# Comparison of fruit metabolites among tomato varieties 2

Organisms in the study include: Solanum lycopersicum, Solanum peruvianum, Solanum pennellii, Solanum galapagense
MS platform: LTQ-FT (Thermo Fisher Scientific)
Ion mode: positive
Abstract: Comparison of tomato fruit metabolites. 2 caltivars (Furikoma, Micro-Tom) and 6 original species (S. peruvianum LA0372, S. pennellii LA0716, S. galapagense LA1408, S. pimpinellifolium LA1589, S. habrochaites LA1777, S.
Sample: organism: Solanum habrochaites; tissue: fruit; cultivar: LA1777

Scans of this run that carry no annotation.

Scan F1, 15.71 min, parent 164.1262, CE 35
mz 89.1061 intens 21.2
mz 89.9387 intens 10.3
mz 107.0668 intens 83.6
mz 111.1025 intens 3.7
mz 118.1245 intens 9.8
mz 122.1639 intens 24.3
mz 128.1053 intens 24.2
mz 135.0797 intens 16.6
mz 146.0824 intens 100.0
mz 149.1789 intens 8.6
mz 155.0267 intens 8.0
mz 162.0576 intens 4.5

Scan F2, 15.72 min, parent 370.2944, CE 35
mz 122.1044 intens 100.0
mz 173.0993 intens 3.2
mz 249.0327 intens 39.8
mz 361.0680 intens 3.8

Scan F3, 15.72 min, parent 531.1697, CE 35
mz 177.1288 intens 100.0
mz 321.0604 intens 13.5
mz 339.2435 intens 21.4
mz 369.0060 intens 13.5
mz 399.2115 intens 6.6
mz 449.5352 intens 5.3
mz 512.1651 intens 7.4
mz 513.1774 intens 8.4
mz 521.8729 intens 3.8

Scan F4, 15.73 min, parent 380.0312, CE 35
mz 311.9345 intens 100.0

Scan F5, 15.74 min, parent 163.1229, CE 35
mz 73.0592 intens 4.0
mz 91.0240 intens 8.0
mz 107.1111 intens 100.0
mz 120.0411 intens 32.6
mz 122.0520 intens 6.2
mz 135.1747 intens 19.7
mz 145.0332 intens 45.6
mz 153.9225 intens 3.6

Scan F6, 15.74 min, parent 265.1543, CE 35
mz 98.1188 intens 3.4
mz 114.1299 intens 13.1
mz 152.1149 intens 7.3
mz 177.0686 intens 79.0
mz 206.0869 intens 19.9
mz 248.1715 intens 100.0

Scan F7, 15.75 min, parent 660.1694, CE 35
mz 207.0697 intens 7.5
mz 208.1330 intens 3.4
mz 211.0671 intens 3.0
mz 236.0639 intens 10.2
mz 264.0742 intens 100.0
mz 274.1203 intens 3.0
mz 297.1110 intens 4.5
mz 338.9314 intens 10.7
mz 347.0768 intens 4.9
mz 393.0892 intens 28.0
mz 404.8555 intens 3.7
mz 428.1070 intens 3.0
mz 468.0962 intens 21.8
mz 513.1061 intens 6.3
mz 531.0897 intens 43.0
mz 585.1232 intens 54.0
mz 642.1948 intens 6.8
mz 643.1154 intens 3.8

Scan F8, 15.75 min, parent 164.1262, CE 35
mz 69.0835 intens 3.8
mz 82.9842 intens 5.6
mz 85.0017 intens 4.4
mz 89.1101 intens 10.2
mz 95.0999 intens 8.4
mz 102.8824 intens 14.2
mz 107.1398 intens 53.1
mz 111.1308 intens 5.3
mz 123.1187 intens 40.0
mz 136.1568 intens 79.6
mz 145.9890 intens 100.0
mz 149.0243 intens 22.2
mz 154.1596 intens 14.5
mz 155.1473 intens 39.3

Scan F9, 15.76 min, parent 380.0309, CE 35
mz 311.9395 intens 100.0

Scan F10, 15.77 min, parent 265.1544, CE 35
mz 98.0491 intens 3.0
mz 114.0950 intens 13.7
mz 115.1390 intens 9.5
mz 152.0591 intens 7.0
mz 177.0567 intens 85.3
mz 206.0993 intens 21.1
mz 248.1572 intens 100.0

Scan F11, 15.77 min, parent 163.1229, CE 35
mz 107.1464 intens 100.0
mz 120.0768 intens 58.9
mz 122.0279 intens 8.0
mz 131.1439 intens 9.6
mz 135.1712 intens 26.3
mz 145.1301 intens 83.2

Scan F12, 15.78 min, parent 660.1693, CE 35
mz 207.0717 intens 7.5
mz 208.1593 intens 4.5
mz 236.1506 intens 11.0
mz 264.0805 intens 100.0
mz 274.1940 intens 3.7
mz 297.0556 intens 5.2
mz 338.9676 intens 11.3
mz 347.0803 intens 4.9
mz 365.1226 intens 3.7
mz 393.0291 intens 34.8
mz 428.0609 intens 4.8
mz 468.1476 intens 20.6
mz 513.0818 intens 5.7
mz 531.1033 intens 48.4
mz 585.1390 intens 60.2
mz 642.0635 intens 8.7
mz 643.1446 intens 3.5
